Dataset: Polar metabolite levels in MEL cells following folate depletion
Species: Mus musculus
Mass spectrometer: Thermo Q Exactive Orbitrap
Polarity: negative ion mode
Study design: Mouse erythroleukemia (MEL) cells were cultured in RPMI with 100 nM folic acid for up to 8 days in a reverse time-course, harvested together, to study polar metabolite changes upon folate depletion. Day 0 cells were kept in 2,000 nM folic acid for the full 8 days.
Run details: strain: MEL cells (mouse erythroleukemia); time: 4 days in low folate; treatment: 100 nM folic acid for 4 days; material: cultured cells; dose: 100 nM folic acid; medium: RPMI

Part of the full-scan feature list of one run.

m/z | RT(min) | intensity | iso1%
150.043 | 4.22 | 4.2e4 | -
129.024 | 4.22 | 3.8e4 | -
179.036 | 4.22 | 3.7e4 | -
314.888 | 4.22 | 2.9e4 | -
103.040 | 4.24 | 1.6e5 | -
187.109 | 4.24 | 6.9e4 | -
117.929 | 4.24 | 6.9e4 | -
220.029 | 4.24 | 3.9e4 | -
178.043 | 4.24 | 3.6e4 | -
147.030 | 4.27 | 2.6e5 | -
316.027 | 4.27 | 4.4e4 | -
127.898 | 4.27 | 3.5e4 | -
141.056 | 4.27 | 2.7e4 | -
166.038 | 4.27 | 2.6e4 | -
134.062 | 4.29 | 2.0e5 | -
217.120 | 4.29 | 8.8e4 | -
314.031 | 4.29 | 8.5e4 | -
265.036 | 4.29 | 4.7e4 | -
258.146 | 4.29 | 3.4e4 | -
294.905 | 4.29 | 2.9e4 | -
160.062 | 4.31 | 2.9e5 | -
349.243 | 4.31 | 4.6e4 | -
125.901 | 4.34 | 4.9e4 | -
134.895 | 4.34 | 3.5e4 | -
141.007 | 4.34 | 3.1e4 | -
189.034 | 4.39 | 4.0e5 | -
103.004 | 4.39 | 4.0e5 | -
232.925 | 4.39 | 2.8e5 | -
213.016 | 4.39 | 1.6e5 | -
322.078 | 4.39 | 6.6e4 | -
153.020 | 4.39 | 4.6e4 | -
299.150 | 4.39 | 4.0e4 | -
223.135 | 4.39 | 3.8e4 | -
180.016 | 4.39 | 3.0e4 | -
129.039 | 4.39 | 2.8e4 | -
116.983 | 4.39 | 2.8e4 | -
381.205 | 4.39 | 2.6e4 | -
167.072 | 4.39 | 2.5e4 | -
136.020 | 4.41 | 3.1e5 | -
257.968 | 4.41 | 1.2e5 | -
